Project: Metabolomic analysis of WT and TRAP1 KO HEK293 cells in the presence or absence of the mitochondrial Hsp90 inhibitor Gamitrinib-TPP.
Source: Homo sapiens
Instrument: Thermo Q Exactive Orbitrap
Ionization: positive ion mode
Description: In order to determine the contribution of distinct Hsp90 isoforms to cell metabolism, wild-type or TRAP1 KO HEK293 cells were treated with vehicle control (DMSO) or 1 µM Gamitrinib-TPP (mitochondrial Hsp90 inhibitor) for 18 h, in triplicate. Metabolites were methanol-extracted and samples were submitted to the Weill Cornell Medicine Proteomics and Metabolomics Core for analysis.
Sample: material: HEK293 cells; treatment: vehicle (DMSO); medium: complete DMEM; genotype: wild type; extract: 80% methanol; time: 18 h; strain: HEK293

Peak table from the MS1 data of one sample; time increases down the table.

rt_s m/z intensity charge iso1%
801 278.087 3.4e4 - -
801 382.865 2.7e4 - -
801 468.028 2.0e4 - -
801 290.269 2.0e4 - -
801 504.831 1.9e4 - -
801 224.128 1.9e4 - -
802 262.907 1.8e5 - -
802 360.883 4.8e4 - -
802 278.881 3.7e4 - -
802 375.101 3.3e4 - -
802 142.050 2.9e4 - -
802 462.850 1.9e4 - -
803 500.818 3.6e4 - -
803 459.172 2.2e4 - -
803 178.993 1.9e4 - -
804 272.053 5.1e4 - -
804 343.040 1.9e4 - -
804 440.825 1.8e4 - -
806 353.119 1.9e5 1 14
806 335.091 2.3e4 - -
806 564.798 1.9e4 - -
807 323.091 2.4e4 - -
808 321.058 3.1e4 - -
808 364.065 2.8e4 - -
808 665.039 2.8e4 - -
808 149.071 2.1e4 - -
809 589.044 1.5e5 1 19
809 611.026 4.1e4 - -
809 169.134 3.8e4 - -
811 366.096 2.5e4 - -
811 763.884 1.9e4 - -
812 725.925 1.9e5 1 23
812 127.039 8.1e4 - -
812 239.139 5.6e4 - -
812 567.062 4.6e4 - -
812 260.011 3.7e4 - -
812 768.032 3.6e4 - -
812 218.984 3.2e4 - -
812 591.991 2.4e4 - -
812 226.180 2.4e4 - -
